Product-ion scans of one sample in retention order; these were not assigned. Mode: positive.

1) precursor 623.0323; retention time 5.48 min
289.9262 (4)
331.9381 (6)
351.9493 (4)
393.9598 (13)
413.9668 (8)
415.9643 (10)
455.9822 (14)
457.9784 (4)
475.9866 (17)
477.9847 (24)
540.0035 (73)
541.0060 (9)
558.0151 (26)
623.0312 (100)

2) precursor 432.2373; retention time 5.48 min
86.0492 (100)
104.9485 (65)
186.9650 (48)
268.9769 (18)
289.1346 (18)
297.1481 (24)
312.1151 (24)
319.1385 (17)
334.1608 (54)
354.6875 (19)
355.1658 (69)
355.6690 (28)
367.6960 (31)
368.1968 (34)
376.6967 (46)
377.2016 (28)
410.1286 (20)
418.2402 (24)
424.2422 (23)
429.3149 (49)
430.3119 (33)
432.2422 (32)

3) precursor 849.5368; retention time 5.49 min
433.2457 (1)
455.2426 (1)
693.3829 (1)
736.4489 (2)
737.4521 (1)
831.5234 (1)
847.5215 (5)
849.5375 (100)

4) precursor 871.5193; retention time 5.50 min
388.1459 (3)
641.3251 (14)
642.3294 (5)
795.4679 (4)
797.4819 (100)
798.4852 (43)
799.4872 (10)
827.4933 (35)
828.4949 (15)
829.5020 (4)

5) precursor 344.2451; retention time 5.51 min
91.0079 (10)
119.0089 (18)
121.0594 (5)
136.0387 (100)
137.0412 (12)

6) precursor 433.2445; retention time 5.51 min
86.0502 (14)
104.9492 (12)
186.9708 (9)
271.1499 (5)
288.1475 (5)
297.1498 (8)
298.1450 (8)
299.1148 (7)
312.1162 (6)
334.1559 (11)
355.1658 (13)
361.6962 (5)
367.6913 (11)
368.2005 (5)
376.6988 (22)
377.2034 (9)
407.1574 (5)
409.1278 (6)
418.2403 (12)
424.2390 (8)
430.3072 (5)
433.2466 (100)

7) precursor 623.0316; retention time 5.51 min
331.9372 (6)
351.9455 (5)
393.9596 (15)
413.9694 (8)
415.9632 (10)
455.9819 (14)
457.9756 (6)
475.9895 (15)
477.9852 (31)
540.0023 (75)
541.0085 (7)
558.0121 (31)
559.0201 (4)
623.0312 (100)

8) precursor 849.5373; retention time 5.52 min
455.2410 (1)
693.3831 (1)
736.4518 (2)
737.4518 (1)
831.5272 (1)
847.5203 (5)
849.5365 (100)

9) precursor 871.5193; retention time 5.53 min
326.2872 (3)
549.4893 (4)
590.3881 (5)
641.3236 (16)
642.3279 (5)
671.3365 (3)
795.4634 (4)
797.4818 (100)
798.4849 (40)
799.4912 (10)
827.4892 (35)
828.4985 (19)
829.4918 (4)
869.5871 (5)

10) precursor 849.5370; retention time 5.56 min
455.2404 (1)
519.2570 (1)
693.3792 (1)
736.4496 (2)
737.4527 (1)
831.5259 (1)
847.5234 (3)
849.5369 (100)

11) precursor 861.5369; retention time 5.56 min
519.2577 (1)
520.2615 (1)
748.4509 (1)
749.4555 (1)
843.5245 (1)
861.5372 (100)

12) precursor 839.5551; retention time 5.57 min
86.0486 (38)
245.1636 (46)
284.1438 (35)
296.2417 (77)
310.2575 (49)
324.2397 (33)
338.2560 (38)
407.2828 (46)
421.2992 (34)
433.2596 (27)
466.2587 (36)
480.2780 (53)
484.2710 (73)
498.2878 (100)
499.2903 (28)
502.2805 (44)
516.2999 (67)
577.3561 (38)
595.3722 (37)
803.5402 (33)
821.5425 (52)
839.5553 (57)

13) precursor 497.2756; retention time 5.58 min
104.9497 (2)
166.9775 (1)
177.0603 (1)
186.9681 (3)
207.0372 (1)
235.0314 (1)
251.0748 (2)
268.9767 (1)
280.1360 (1)
309.1019 (2)
337.0950 (2)
362.1752 (2)
364.1708 (1)
365.1693 (3)
385.1415 (2)
441.2098 (31)
442.2145 (7)
495.2272 (1)
497.2746 (100)

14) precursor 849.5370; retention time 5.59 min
455.2411 (1)
519.2580 (1)
693.3845 (1)
736.4497 (2)
737.4550 (1)
831.5258 (1)
847.5233 (3)
849.5371 (100)

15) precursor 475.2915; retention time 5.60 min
228.9609 (3)
251.0249 (67)
252.0277 (10)
307.0937 (100)
308.0964 (20)
325.1040 (5)
363.1605 (87)
364.1640 (19)
419.2299 (5)
473.3420 (7)

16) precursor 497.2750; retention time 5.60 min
104.9531 (4)
186.9636 (5)
268.9802 (3)
441.2098 (24)
442.2170 (6)
497.2743 (100)

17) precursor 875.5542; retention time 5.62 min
313.2606 (1)
549.4858 (1)
693.3872 (1)
762.4666 (1)
797.4741 (1)
798.4807 (1)
828.4988 (1)
857.5384 (1)
873.5414 (1)
875.5544 (100)

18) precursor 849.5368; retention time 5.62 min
86.0484 (6)
245.1652 (7)
272.1057 (5)
284.1423 (5)
310.2578 (16)
338.2558 (10)
367.1852 (5)
397.2329 (5)
421.2980 (13)
433.2593 (6)
480.2754 (9)
498.2892 (22)
499.2894 (6)
508.3374 (5)
516.2981 (16)
609.3833 (4)
704.4632 (4)
817.5511 (9)
835.5549 (9)
836.5671 (4)
847.5174 (8)
849.5370 (100)

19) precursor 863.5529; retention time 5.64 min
446.2575 (1)
693.3829 (1)
750.4689 (1)
861.5375 (19)
863.5534 (100)

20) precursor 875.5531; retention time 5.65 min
455.2412 (1)
693.3823 (1)
762.4650 (1)
875.5532 (100)

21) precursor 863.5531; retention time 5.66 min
438.2634 (1)
440.2473 (1)
750.4637 (1)
861.5361 (17)
863.5524 (100)

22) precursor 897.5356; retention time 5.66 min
388.1475 (3)
641.3250 (16)
642.3278 (5)
823.4978 (100)
824.4998 (46)
825.5032 (11)
853.5070 (36)
854.5095 (18)
855.5175 (5)

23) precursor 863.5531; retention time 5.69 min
128.9139 (1)
693.3866 (1)
694.3776 (1)
750.4705 (1)
751.4728 (1)
819.5246 (1)
861.5385 (4)
863.5534 (100)

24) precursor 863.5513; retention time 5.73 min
228.9595 (2)
519.2575 (1)
570.4573 (1)
750.4512 (1)
750.4870 (1)
751.4776 (1)
823.5063 (1)
861.5403 (5)
863.5516 (100)

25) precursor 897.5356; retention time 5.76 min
339.2791 (7)
348.9928 (13)
388.1468 (4)
519.2604 (6)
549.4913 (3)
575.5021 (7)
579.3206 (3)
616.4126 (4)
641.3200 (13)
642.3196 (10)
734.4810 (3)
823.4975 (100)
824.5029 (38)
825.5022 (18)
835.4935 (5)
853.5088 (36)
854.5083 (16)
855.5193 (6)

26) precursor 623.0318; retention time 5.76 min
228.9600 (4)
289.9255 (4)
291.9198 (4)
331.9390 (10)
351.9462 (7)
393.9612 (19)
413.9661 (11)
415.9618 (10)
455.9831 (12)
475.9853 (16)
477.9836 (27)
540.0025 (82)
541.0085 (7)
558.0130 (27)
623.0322 (100)

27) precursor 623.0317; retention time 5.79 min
228.9603 (5)
287.9298 (5)
289.9240 (5)
331.9377 (8)
351.9479 (9)
393.9592 (17)
395.9589 (4)
413.9688 (8)
415.9643 (13)
455.9810 (16)
457.9755 (5)
475.9876 (17)
477.9825 (38)
478.9832 (4)
540.0032 (84)
541.0047 (10)
558.0141 (33)
559.0135 (6)
623.0319 (100)

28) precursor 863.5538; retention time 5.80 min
86.0493 (2)
188.9419 (2)
228.9582 (3)
267.8845 (2)
352.2847 (2)
435.3153 (2)
476.2922 (3)
498.2895 (4)
516.2980 (4)
519.2593 (2)
543.3416 (4)
561.3516 (2)
748.4795 (2)
861.5445 (6)
863.5508 (100)

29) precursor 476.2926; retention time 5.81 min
186.9674 (1)
251.0264 (7)
252.0264 (1)
277.1221 (1)
307.0941 (7)
308.0942 (1)
309.0973 (1)
363.1581 (5)
364.1674 (1)
418.2157 (2)
420.2272 (6)
421.2315 (1)
422.2388 (1)
474.2779 (22)
476.2933 (100)

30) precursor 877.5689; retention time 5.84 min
455.2415 (1)
549.4865 (1)
693.3857 (1)
764.4797 (1)
765.4863 (1)
875.5512 (7)
877.5688 (100)

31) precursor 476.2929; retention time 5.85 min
251.0271 (8)
305.1536 (4)
307.0926 (10)
308.0948 (2)
363.1598 (8)
418.2151 (8)
419.2289 (2)
420.2276 (6)
474.2766 (56)
476.2921 (100)

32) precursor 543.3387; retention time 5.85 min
104.9499 (3)
228.9602 (4)
299.1796 (5)
407.2317 (100)
408.2371 (27)
409.2376 (5)
476.2964 (4)
543.3370 (35)

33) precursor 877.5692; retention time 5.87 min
693.3875 (1)
764.4839 (1)
875.5497 (1)
877.5696 (100)

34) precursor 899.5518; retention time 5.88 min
348.9911 (7)
575.5020 (8)
618.4189 (3)
641.3242 (15)
642.3359 (4)
671.3381 (4)
825.5146 (100)
826.5167 (44)
827.5180 (13)
855.5249 (33)
856.5284 (17)
857.5273 (5)
897.6185 (6)

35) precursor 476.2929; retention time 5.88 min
184.8579 (2)
228.9610 (4)
251.0253 (9)
252.0249 (1)
253.0344 (2)
277.1175 (2)
305.1550 (2)
307.0936 (12)
363.1615 (6)
364.1589 (5)
407.2279 (3)
408.2311 (2)
418.2090 (4)
419.2213 (3)
420.2206 (7)
474.2775 (47)
476.2937 (100)

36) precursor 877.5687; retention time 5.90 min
313.2607 (1)
549.4858 (3)
550.4923 (1)
764.4847 (1)
875.5554 (3)
877.5698 (100)

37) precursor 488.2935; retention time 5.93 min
104.9474 (2)
160.9848 (1)
176.0340 (1)
184.8600 (2)
186.9640 (1)
376.1521 (1)
407.2307 (6)
432.2285 (9)
433.2305 (3)
434.2398 (1)
488.2936 (100)

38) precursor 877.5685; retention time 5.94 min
284.1429 (1)
311.2389 (1)
313.2577 (1)
338.2941 (1)
366.2928 (1)
433.2526 (1)
455.2405 (1)
480.2741 (1)
488.2948 (1)
490.3080 (1)
498.2874 (3)
516.3008 (1)
549.4839 (3)
550.4894 (1)
693.3774 (1)
750.4977 (1)
764.4833 (2)
765.4796 (1)
845.5751 (1)
859.5563 (1)
875.5488 (2)
877.5683 (100)

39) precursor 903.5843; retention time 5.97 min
455.2400 (1)
575.5092 (2)
576.5050 (1)
693.3660 (1)
791.5040 (1)
825.5120 (1)
826.5170 (1)
856.5282 (1)
885.5683 (1)
886.5804 (1)
903.5846 (100)

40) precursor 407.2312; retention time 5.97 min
104.9486 (12)
109.0218 (3)
176.0369 (3)
184.8562 (7)
185.8580 (3)
186.9653 (7)
323.1445 (4)
325.1924 (6)
351.1724 (5)
352.1725 (3)
405.2408 (3)
407.2298 (100)

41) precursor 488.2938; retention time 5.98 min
104.9487 (7)
107.9242 (2)
175.0046 (4)
184.8614 (4)
186.9670 (3)
261.1257 (2)
407.2291 (15)
408.2320 (3)
432.2271 (5)
433.2258 (4)
434.2455 (3)
485.3068 (2)
488.2941 (100)

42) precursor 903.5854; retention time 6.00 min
339.2738 (1)
455.2438 (1)
575.4987 (2)
576.5070 (1)
693.3815 (1)
790.5011 (1)
826.5177 (1)
903.5852 (100)

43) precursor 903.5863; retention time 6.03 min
266.8728 (1)
311.2429 (1)
313.2605 (1)
339.2807 (3)
356.0615 (1)
575.5076 (2)
576.5062 (3)
577.5157 (1)
762.5179 (2)
763.5179 (1)
765.4788 (1)
790.4995 (2)
903.5858 (100)

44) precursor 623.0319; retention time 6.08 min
228.9583 (7)
289.9258 (7)
331.9398 (8)
351.9486 (4)
353.9418 (5)
393.9611 (16)
395.9615 (5)
413.9673 (12)
415.9641 (17)
455.9803 (18)
457.9751 (5)
475.9899 (20)
477.9820 (39)
540.0031 (89)
541.0109 (9)
558.0139 (29)
559.0206 (5)
602.0162 (5)
623.0334 (100)

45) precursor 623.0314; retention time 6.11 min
228.9613 (5)
331.9416 (8)
351.9467 (5)
373.9503 (6)
393.9617 (16)
413.9695 (7)
415.9620 (15)
455.9797 (17)
457.9823 (5)
475.9877 (21)
477.9848 (31)
540.0016 (82)
541.0045 (10)
558.0132 (31)
602.0212 (4)
623.0316 (100)

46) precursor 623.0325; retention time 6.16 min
228.9584 (4)
290.9076 (4)
329.9431 (5)
331.9378 (5)
351.9452 (5)
353.9415 (6)
373.9556 (4)
393.9594 (11)
413.9681 (8)
415.9620 (12)
455.9801 (14)
457.9743 (5)
475.9910 (13)
477.9833 (30)
519.9981 (4)
540.0022 (74)
541.0042 (8)
558.0126 (24)
559.0133 (4)
621.3595 (4)
623.0309 (100)

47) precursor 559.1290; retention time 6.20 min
169.0550 (7)
184.8609 (10)
186.9650 (8)
223.0385 (19)
225.0323 (17)
227.0150 (13)
228.9587 (10)
266.8723 (6)
284.9897 (9)
286.9896 (5)
300.0471 (9)
301.0401 (18)
301.1961 (66)
302.1979 (11)
355.0543 (10)
356.0569 (10)
357.0562 (23)
358.0592 (9)
373.0875 (5)
557.2909 (6)
557.4050 (8)
559.1314 (100)

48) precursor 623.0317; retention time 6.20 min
287.9305 (7)
289.9236 (4)
331.9382 (8)
351.9470 (5)
353.9473 (6)
373.9543 (4)
391.9647 (5)
393.9611 (14)
395.9620 (4)
411.9726 (4)
413.9707 (8)
415.9643 (13)
455.9821 (13)
457.9799 (4)
475.9863 (14)
477.9823 (35)
540.0038 (73)
541.0031 (12)
558.0149 (29)
559.0204 (4)
621.3616 (62)
623.0315 (100)

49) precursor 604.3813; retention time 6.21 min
279.1407 (1)
301.1982 (1)
327.2131 (1)
474.2409 (1)
475.2443 (1)
519.2560 (2)
520.2623 (1)
521.3042 (1)
523.3272 (1)
546.3022 (2)
548.3168 (8)
549.3187 (3)
602.3658 (16)
604.3815 (100)

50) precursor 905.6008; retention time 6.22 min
576.5026 (1)
604.3738 (1)
693.3853 (1)
792.5153 (1)
905.5998 (100)

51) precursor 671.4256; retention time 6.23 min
279.1367 (2)
360.2027 (54)
361.2047 (14)
407.2316 (52)
408.2352 (16)
409.2351 (2)
519.2593 (2)
604.3774 (6)
605.3788 (2)
615.3597 (4)
616.3628 (2)
669.4048 (3)
671.4265 (100)

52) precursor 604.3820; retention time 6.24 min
474.2369 (1)
519.2590 (1)
546.3010 (2)
547.3065 (1)
548.3179 (7)
549.3209 (3)
602.3669 (14)
604.3818 (100)

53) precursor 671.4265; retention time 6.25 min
279.1410 (2)
360.2033 (62)
361.2060 (12)
362.2077 (3)
407.2314 (69)
408.2343 (17)
519.2619 (3)
604.3819 (15)
605.3881 (4)
671.4268 (100)

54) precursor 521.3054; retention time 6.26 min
104.9521 (3)
184.8600 (7)
465.2372 (7)
466.2399 (3)
519.2573 (95)
521.3047 (100)

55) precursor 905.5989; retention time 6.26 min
162.0442 (2)
313.2586 (1)
394.3143 (2)
433.2526 (1)
498.2870 (2)
499.2938 (1)
516.2904 (1)
575.5082 (3)
576.5078 (2)
577.5110 (2)
602.3636 (7)
604.3797 (9)
605.3854 (3)
748.4927 (2)
749.4937 (1)
762.5089 (5)
763.5079 (3)
765.4702 (3)
793.5153 (1)
891.6398 (2)
903.5761 (2)
905.6024 (100)

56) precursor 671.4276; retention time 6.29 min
360.2029 (62)
361.2103 (15)
407.2311 (70)
408.2348 (17)
409.2278 (5)
450.2621 (6)
519.2559 (6)
572.4964 (3)
602.3735 (6)
603.3766 (5)
604.3862 (15)
605.3804 (7)
615.3743 (3)
671.4256 (100)

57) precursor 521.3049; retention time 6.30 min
104.9471 (3)
184.8581 (7)
261.1229 (3)
465.2355 (6)
519.2573 (100)
521.3042 (42)

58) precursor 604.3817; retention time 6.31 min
301.1969 (1)
327.2125 (1)
474.2382 (1)
519.2575 (4)
520.2668 (1)
535.3217 (2)
546.3003 (3)
547.3074 (1)
548.3197 (7)
549.3234 (3)
602.3661 (28)
604.3815 (100)

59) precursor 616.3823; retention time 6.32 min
479.2639 (1)
486.2397 (1)
535.3212 (13)
536.3233 (4)
540.0049 (1)
560.3167 (8)
561.3202 (3)
562.3323 (2)
616.3822 (100)

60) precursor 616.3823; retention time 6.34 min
486.2415 (1)
504.2484 (1)
535.3220 (13)
536.3243 (4)
537.3282 (1)
560.3174 (7)
561.3189 (2)
562.3271 (1)
616.3820 (100)

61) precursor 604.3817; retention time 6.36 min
104.9490 (6)
184.8584 (15)
228.9605 (4)
261.1225 (10)
279.1390 (11)
280.1401 (5)
327.2136 (7)
346.7702 (3)
479.2543 (4)
519.2594 (59)
520.2608 (23)
521.2621 (3)
535.3210 (77)
536.3246 (19)
537.3300 (5)
546.3051 (16)
547.3132 (8)
548.3139 (7)
601.4535 (5)
602.3674 (100)
602.5039 (3)
604.3806 (89)

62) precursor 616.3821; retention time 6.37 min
184.8613 (1)
244.1111 (1)
279.1386 (1)
290.1233 (1)
486.2461 (1)
504.2507 (1)
535.3212 (14)
536.3240 (4)
537.3278 (1)
540.0168 (1)
560.3173 (6)
561.3201 (3)
562.3299 (3)
563.3317 (1)
616.3829 (100)

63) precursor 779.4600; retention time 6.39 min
184.8605 (2)
186.9666 (2)
226.8506 (1)
268.9819 (2)
346.7786 (2)
360.2067 (1)
407.2330 (1)
519.2578 (2)
535.3275 (6)
536.3309 (2)
549.4944 (1)
591.5311 (1)
616.3780 (4)
618.3962 (2)
691.4711 (1)
723.3963 (4)
724.3970 (2)
776.5002 (2)
776.5681 (1)
777.4659 (1)
777.5277 (1)
779.4604 (100)

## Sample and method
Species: Photobacterium galatheae
Acquired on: impact HD
Preparation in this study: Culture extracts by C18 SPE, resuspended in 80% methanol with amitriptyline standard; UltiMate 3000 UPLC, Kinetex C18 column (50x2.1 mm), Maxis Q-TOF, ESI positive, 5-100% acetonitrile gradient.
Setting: growth temperature 28 C
Strain: DSM 100496
Extract: methanol
Medium: DSMZ medium 514
Study: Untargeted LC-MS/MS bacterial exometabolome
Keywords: Natural products
